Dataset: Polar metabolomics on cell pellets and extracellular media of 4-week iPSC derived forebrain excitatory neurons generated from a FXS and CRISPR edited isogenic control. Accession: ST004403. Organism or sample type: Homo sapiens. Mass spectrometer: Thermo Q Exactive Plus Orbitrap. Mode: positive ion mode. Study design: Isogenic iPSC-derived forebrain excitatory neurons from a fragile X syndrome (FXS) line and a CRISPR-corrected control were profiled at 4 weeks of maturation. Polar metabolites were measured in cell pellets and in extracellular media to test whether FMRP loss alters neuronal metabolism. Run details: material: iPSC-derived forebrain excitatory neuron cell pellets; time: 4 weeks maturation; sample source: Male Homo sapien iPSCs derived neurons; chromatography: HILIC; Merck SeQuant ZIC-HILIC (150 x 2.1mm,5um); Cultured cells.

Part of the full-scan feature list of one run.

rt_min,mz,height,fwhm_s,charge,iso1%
2.12,401.159,8.4e5,10,-,-
2.12,298.186,8.3e5,11,-,-
2.12,344.186,7.9e5,11,-,-
2.14,284.207,1.7e8,10,1,13
2.14,267.180,1.2e7,10,1,15
2.14,703.575,4.1e6,18,1,46
2.14,206.104,3.6e6,13,1,9
2.14,328.233,2.6e6,11,1,20
2.14,136.062,1.6e6,13,-,-
2.14,100.076,8.9e5,39,-,-
2.16,240.181,2.5e8,10,1,11
2.16,223.154,5.3e7,10,1,10
2.16,103.076,1.7e7,10,1,6
2.16,147.102,6.9e6,10,1,8
2.16,268.212,4.3e6,7,-,-
2.16,731.606,1.5e6,21,1,49
2.16,312.238,1.2e6,10,-,-
2.16,191.128,8.1e5,10,-,-
2.16,109.102,7.7e5,21,-,-
2.19,241.178,1.1e6,9,-,-
2.21,408.188,1.9e6,11,1,17
2.21,289.162,1.4e6,9,-,-
2.21,305.136,9.0e5,10,-,-
2.21,217.123,7.8e5,16,-,-
2.21,245.136,7.6e5,9,-,-
2.23,161.096,3.4e6,11,1,13
2.23,179.107,1.7e6,10,1,12
2.23,372.259,8.0e5,10,-,-
2.26,496.340,1.2e6,10,1,27
2.28,177.128,3.7e6,13,1,14
2.28,270.191,3.7e6,10,1,11
2.31,253.165,3.5e6,10,1,13
2.33,209.138,5.0e7,10,1,10
2.33,226.165,9.8e6,9,1,9
2.33,226.180,2.7e6,7,1,14
2.33,244.191,1.6e6,7,1,15
2.33,254.196,7.6e5,10,-,-
2.35,163.112,8.6e5,14,1,13
2.38,133.086,1.7e6,14,-,-
2.38,89.060,1.0e6,13,-,-
2.40,165.112,2.1e7,6,1,8
2.40,156.138,1.7e6,13,1,8
2.40,130.086,9.7e5,13,-,-
2.42,182.139,4.4e6,9,1,8
2.45,302.196,3.6e6,6,1,16
2.45,203.092,1.7e6,7,-,-
2.45,137.046,1.6e6,7,-,-
2.45,558.249,9.5e5,6,-,-
2.47,239.149,1.6e6,9,1,12
2.50,307.115,9.1e5,13,1,14
2.52,400.102,9.1e6,16,1,13
2.52,195.123,2.9e6,16,1,8
2.52,330.191,9.9e5,11,1,17
2.52,104.071,9.6e5,100,-,-
2.66,114.092,4.5e6,22,1,9
2.69,104.107,3.4e6,74,-,-
2.69,338.146,3.3e6,29,1,14
2.69,206.104,3.2e6,29,1,10
2.76,88.076,4.5e6,86,-,-
2.76,178.123,2.3e6,47,-,-
2.78,111.092,1.3e6,32,-,-
2.86,151.097,9.6e5,22,-,-
2.95,224.114,8.5e6,22,1,9
3.00,79.022,9.3e6,6,-,-
3.00,154.072,8.5e5,22,-,-
3.09,79.022,1.9e7,7,-,-
3.19,86.097,3.1e6,84,1,5
3.19,120.048,8.5e5,13,1,9
3.21,79.022,2.3e7,17,1,2
3.21,73.077,2.4e6,69,-,-
3.21,98.072,2.1e6,120,-,-
3.21,122.072,1.0e6,159,1,8
3.24,123.056,3.5e6,21,1,7
3.24,202.180,2.2e6,19,1,12
3.26,130.159,2.1e6,9,-,-
3.26,100.113,9.9e5,158,-,-
3.26,90.092,9.0e5,13,1,5
3.29,118.087,1.1e6,63,-,-
3.33,167.093,8.3e5,20,-,-
3.36,248.175,7.8e5,31,-,-
3.43,246.170,8.4e7,31,1,13
3.43,111.092,1.5e6,33,-,-
3.43,124.087,9.7e5,142,-,-
3.45,130.159,2.0e6,9,-,-
3.45,72.081,9.6e5,66,-,-
3.50,118.087,1.1e6,14,1,7
3.69,170.081,7.8e6,16,1,9
3.69,73.077,2.9e6,56,1,4
3.69,97.077,2.5e6,123,-,-
3.69,111.092,1.6e6,27,-,-
3.69,112.087,1.5e6,50,-,-
3.69,152.071,1.0e6,16,-,-
3.74,74.097,5.2e6,119,-,-
3.76,88.076,4.5e6,43,-,-
3.76,104.107,2.1e6,19,-,-
3.76,118.087,1.0e6,10,-,-
3.76,90.092,7.9e5,10,-,-
3.79,168.066,2.0e6,16,1,9
3.79,98.072,1.9e6,49,-,-
3.79,150.055,1.9e6,17,1,9
3.81,74.097,4.9e6,23,-,-
3.81,171.149,3.6e6,98,-,-
3.88,72.081,1.0e6,17,-,-
3.91,128.954,8.7e5,115,-,-
3.91,90.092,7.8e5,11,-,-
3.93,232.154,5.8e7,30,1,12
4.00,72.081,1.0e6,23,-,-
4.02,104.107,1.8e6,22,-,-
4.10,112.087,1.2e6,10,-,-
4.12,268.104,3.4e6,22,1,12
4.31,305.124,3.2e6,27,1,16
4.36,134.118,8.2e5,20,-,-
4.39,220.118,3.3e7,25,1,10
4.39,202.108,1.2e6,23,1,9
4.41,242.100,3.8e6,27,1,9
4.41,136.062,2.7e6,17,1,6
4.43,114.067,2.7e6,7,-,-
4.43,245.095,8.8e5,25,1,15
4.51,212.103,9.1e5,26,1,11
4.55,130.159,1.8e6,10,-,-
4.58,88.076,4.0e6,12,-,-
4.58,113.108,2.0e6,146,-,-
4.60,114.067,7.0e6,13,1,5
4.60,74.097,5.3e6,16,-,-
4.60,97.076,1.3e6,23,-,-
4.63,218.139,3.6e7,22,1,11
4.67,90.092,7.8e5,49,-,-
4.70,88.076,4.4e6,10,-,-
4.70,234.077,3.1e6,33,1,8
4.70,104.071,1.1e6,62,-,-
4.70,250.051,9.7e5,29,1,6
4.70,345.087,8.8e5,22,1,21
4.77,126.101,3.1e6,13,-,-
4.77,207.113,2.6e6,14,-,-
4.77,131.049,1.9e6,10,1,14
4.77,104.107,1.5e6,24,-,-
4.77,244.098,1.1e6,27,-,-
4.77,188.068,9.3e5,14,-,-
4.79,166.086,2.8e8,14,1,10
4.79,120.081,2.0e8,14,1,9
4.79,103.055,1.2e7,11,1,8
4.79,144.081,7.3e6,14,1,12
4.79,118.065,6.4e6,14,1,9
4.79,172.106,4.6e6,13,1,4
4.79,149.060,2.5e6,14,1,10
4.79,121.078,7.6e5,14,-,-
4.82,190.086,2.5e6,14,1,13
4.82,107.050,2.1e6,14,1,6
4.82,167.084,1.2e6,13,-,-
4.82,91.055,1.2e6,11,1,9
4.84,387.195,1.0e6,16,1,17
4.84,229.155,1.0e6,22,1,12
4.86,137.046,8.9e6,6,-,-
4.89,210.050,2.2e6,24,-,-
4.89,330.060,1.1e6,20,-,-
4.89,302.125,8.3e5,10,1,15
4.91,88.076,5.2e6,24,1,5
4.91,104.071,9.6e5,37,-,-
4.94,74.097,5.8e6,22,-,-
4.94,112.087,8.6e5,6,1,11
4.94,175.002,8.3e5,16,-,-
4.96,159.028,4.7e6,14,1,5
4.96,130.159,1.7e6,20,-,-
4.96,111.092,1.4e6,36,-,-
4.98,137.046,1.5e7,13,1,5
5.01,112.051,2.6e6,17,1,5
5.06,112.087,8.1e5,7,-,-
5.10,110.072,1.5e6,7,-,-
5.10,72.081,1.3e6,26,-,-
5.13,86.097,4.4e6,6,-,-
5.13,111.092,1.1e6,4,-,-
5.15,139.119,9.9e5,6,-,-
5.15,104.107,8.6e5,6,-,-
5.15,262.165,7.9e5,20,1,13
5.18,156.077,1.6e6,6,-,-
5.18,200.176,8.2e5,13,1,15
5.22,220.069,1.1e6,10,-,-
5.22,209.092,1.1e6,13,1,10
5.22,283.070,8.5e5,10,-,-
5.25,168.077,1.2e6,19,-,-
5.30,124.087,2.3e6,19,1,8
5.30,83.061,1.8e6,7,-,-
5.32,74.097,5.9e6,19,-,-
5.32,113.108,2.5e6,46,-,-
5.34,156.077,5.6e6,18,1,6
5.34,111.092,1.3e6,36,-,-
5.34,198.096,1.3e6,17,-,-
5.34,95.061,1.2e6,26,-,-
5.34,111.075,1.1e6,16,1,11
5.34,100.113,1.0e6,38,-,-
5.34,112.087,9.2e5,86,-,-
5.37,198.078,2.2e6,16,1,8
5.37,72.081,1.4e6,36,-,-
5.37,73.077,1.3e6,14,-,-
5.37,104.107,1.0e6,24,-,-
5.37,90.092,8.8e5,57,-,-
5.39,83.061,1.8e6,20,-,-
5.41,198.087,2.9e8,18,1,9
5.41,86.097,4.3e7,6,-,-
5.41,110.072,1.8e7,18,-,-
5.41,436.186,9.0e6,16,1,16
5.41,74.097,5.6e6,13,-,-
5.41,284.164,5.6e6,18,1,11
5.41,152.082,3.6e6,18,-,-
5.41,199.084,3.0e6,18,-,-
5.41,180.077,2.8e6,18,1,11
5.41,93.045,8.4e5,18,-,-
5.44,204.123,3.4e7,18,1,10
5.44,118.086,3.9e6,6,-,-
5.46,715.303,2.0e6,17,1,36
5.46,975.384,1.0e6,20,-,-
5.46,450.194,7.9e5,28,-,-
5.49,477.205,4.1e7,17,1,18
5.49,88.076,3.6e6,10,-,-
5.49,132.096,9.2e5,9,-,-
5.51,239.106,4.4e8,17,1,8
5.51,240.104,3.0e6,16,-,-
5.51,132.097,1.1e6,14,-,-
5.51,131.118,7.8e5,49,-,-
5.53,86.097,9.7e7,8,-,-
5.53,370.200,1.3e7,14,1,15
5.53,139.119,2.1e6,18,-,-
5.53,132.098,1.7e6,7,-,-
5.53,92.111,1.4e6,16,-,-
5.53,132.106,1.3e6,16,-,-
5.56,173.128,2.3e6,16,1,9
5.58,132.102,1.9e8,16,1,0
5.58,133.105,1.3e7,16,1,2
5.58,133.032,3.5e6,6,-,-
5.60,87.100,5.8e6,16,1,3
5.60,86.100,7.7e5,10,-,-
5.63,118.087,1.7e7,16,1,5
5.63,737.285,3.7e6,24,1,34
5.63,104.053,1.6e6,7,-,-
5.65,499.187,5.8e6,27,1,16
5.65,388.157,1.0e6,10,1,15
5.65,132.097,1.0e6,11,-,-
5.65,515.161,8.3e5,27,-,-
5.67,443.196,4.7e6,10,1,21
5.70,150.058,2.5e7,13,1,6
5.70,261.088,8.9e6,14,1,10
5.70,133.032,7.8e6,11,1,6
5.72,277.062,4.0e6,13,1,8
5.72,156.072,3.0e6,13,-,-
5.72,104.053,2.3e6,9,1,5
5.72,146.060,1.6e6,9,1,9
5.72,138.049,9.1e5,13,-,-
5.75,188.071,3.4e7,13,1,12
5.75,205.097,3.0e7,13,1,9
5.75,74.097,5.4e6,11,-,-
5.75,171.149,3.2e6,90,-,-
5.75,171.113,3.1e6,59,-,-
5.75,248.149,1.4e6,16,1,11
5.75,159.092,1.0e6,13,-,-
5.75,118.065,8.7e5,14,-,-
5.79,88.076,4.4e6,33,-,-
5.79,100.113,1.1e6,14,-,-
5.79,83.061,9.7e5,38,-,-
5.82,74.097,5.9e6,10,-,-
5.87,418.112,1.1e7,26,1,15
5.87,139.050,3.3e6,14,1,7
5.87,440.094,1.3e6,20,1,17
5.89,130.159,2.9e6,20,-,-
5.91,74.097,5.3e6,7,-,-
5.94,206.104,4.4e6,23,1,10
5.94,136.062,1.3e6,36,-,-
5.94,112.051,8.9e5,14,1,5
5.99,157.061,1.0e6,14,1,7
6.03,130.159,2.5e6,14,-,-
6.08,74.097,5.5e6,9,-,-
6.08,171.149,2.9e6,12,-,-
6.11,100.113,1.1e6,16,-,-
6.11,128.954,1.1e6,17,-,-
6.13,88.076,4.5e6,9,-,-
6.16,113.108,2.7e6,38,-,-
6.16,111.092,1.4e6,30,-,-
6.18,72.081,4.7e6,7,-,-
6.20,282.120,1.1e6,16,1,15
6.23,100.112,1.1e6,20,-,-
6.25,72.081,2.6e7,4,-,-
6.25,127.050,5.4e6,12,1,5
6.25,104.071,1.3e6,52,-,-
6.25,81.045,1.1e6,16,1,6
6.30,72.081,4.5e7,6,1,6
6.30,171.113,3.0e6,89,-,-
6.30,86.097,1.9e6,10,-,-
6.30,162.050,1.3e6,13,1,7
6.32,119.090,8.1e6,6,1,3
6.32,222.116,6.3e6,17,-,-
6.32,123.103,1.5e6,10,-,-
6.32,97.076,7.7e5,23,-,-
6.35,118.086,1.4e8,11,1,0
6.35,72.081,5.8e7,9,1,0
6.35,159.113,2.2e6,13,1,7
6.37,119.090,8.3e6,11,1,3
6.37,88.076,4.2e6,6,-,-
6.40,70.066,7.4e6,4,-,-
6.40,74.097,5.8e6,27,-,-
6.40,113.108,2.5e6,30,-,-
6.47,74.097,5.2e6,21,-,-
6.49,86.097,1.6e6,23,-,-
6.51,116.065,3.6e6,9,-,-
6.51,116.078,2.5e6,19,-,-
6.51,116.060,2.0e6,7,-,-
6.51,116.082,1.9e6,17,-,-
6.54,71.069,5.9e6,13,-,-
6.56,116.071,1.6e9,10,1,0
6.56,117.074,9.1e7,10,1,2
6.56,368.166,5.6e6,14,1,23
6.56,160.035,3.2e6,20,-,-
6.56,138.053,3.2e6,17,-,-
6.56,337.179,2.0e6,26,-,-
6.56,310.107,1.4e6,14,-,-
6.56,244.098,1.3e6,23,-,-
6.59,121.088,4.7e6,17,-,-
6.59,384.144,1.3e6,13,-,-
6.59,192.576,1.2e6,13,-,-
6.59,98.060,9.7e5,16,-,-
6.59,390.148,8.3e5,19,1,35
6.61,117.074,9.0e7,6,1,2
6.61,70.066,8.2e7,14,-,-
6.61,157.097,1.0e7,19,1,10
6.63,234.077,4.1e6,43,1,7
6.63,116.061,2.8e6,17,-,-
6.63,116.112,1.6e6,6,-,-
6.63,483.230,8.0e5,14,-,-
6.66,250.051,1.8e6,30,-,-
6.66,116.084,1.7e6,16,-,-
6.68,88.076,3.3e6,17,-,-
6.68,116.080,2.1e6,20,-,-
6.68,370.164,1.1e6,17,-,-
6.68,83.061,1.1e6,75,-,-
6.68,116.086,1.0e6,19,-,-
6.70,70.066,5.2e7,7,-,-
6.70,136.076,2.5e6,13,-,-
6.70,165.055,1.8e6,16,-,-
6.70,226.045,8.2e5,14,-,-
6.70,188.101,8.0e5,14,-,-
6.73,182.081,6.9e6,16,1,11
6.73,117.068,3.8e6,9,-,-
6.80,90.092,1.3e6,66,-,-
6.82,88.076,4.4e6,9,-,-
6.82,130.159,1.9e6,29,-,-
6.82,117.068,8.7e5,6,-,-
6.85,229.155,1.7e6,14,1,13
6.94,88.076,4.8e6,10,-,-
6.94,122.081,4.3e6,13,1,5
6.94,146.118,2.4e6,6,-,-
6.94,162.107,1.4e6,14,-,-
6.94,144.982,8.3e5,23,-,-
6.94,118.123,7.9e5,20,1,9
6.97,163.110,8.4e5,13,-,-
6.99,162.113,2.1e8,14,1,8
6.99,128.954,1.3e6,16,-,-
6.99,123.041,9.8e5,27,1,15
6.99,173.092,8.9e5,17,-,-
7.01,72.081,2.2e6,37,-,-
7.06,74.097,6.7e6,22,-,-
7.06,111.092,1.5e6,6,-,-
7.06,198.089,1.3e6,13,1,6
7.09,139.123,7.7e5,248,1,13
7.16,146.118,6.4e6,19,1,9
7.16,166.053,8.7e5,14,1,8
7.21,111.092,1.5e6,10,-,-
7.21,276.196,9.4e5,58,1,20
7.23,259.092,1.2e6,10,1,10
7.28,168.077,8.7e5,12,1,7
7.35,262.129,8.8e5,12,1,12
7.45,205.068,5.7e6,13,1,6
7.52,104.071,2.0e6,12,1,5
7.57,74.097,6.8e6,24,-,-
7.57,130.159,1.9e6,53,-,-
7.59,102.055,1.1e7,4,-,-
7.59,164.029,2.2e6,14,-,-
7.59,250.051,1.4e6,11,1,8
7.62,74.061,1.7e7,4,-,-
7.62,234.077,5.8e6,11,1,7
7.62,132.066,2.9e6,4,-,-
7.62,118.087,1.7e6,36,-,-
7.62,229.118,1.1e6,13,1,15
7.62,244.098,9.3e5,13,-,-
7.64,212.095,2.6e7,11,1,8
7.64,222.116,5.9e6,13,1,11
7.66,120.066,1.8e8,10,1,5
7.66,102.055,3.6e7,9,1,5
7.66,74.061,3.3e7,9,1,4
7.66,90.055,2.6e6,4,-,-
7.66,161.092,1.4e6,9,-,-
7.66,84.045,1.2e6,11,-,-
7.66,146.081,1.1e6,13,-,-
7.66,365.105,9.1e5,11,1,12
7.66,125.071,8.7e5,14,-,-
7.69,114.067,3.5e6,6,-,-
7.69,86.061,2.7e6,6,-,-
7.69,97.076,1.0e6,16,-,-
7.71,132.066,2.7e7,7,1,5
7.71,343.164,1.9e6,14,1,11
7.73,121.069,5.9e6,6,-,-
7.76,280.092,2.1e7,21,1,8
7.76,136.048,1.2e6,20,-,-
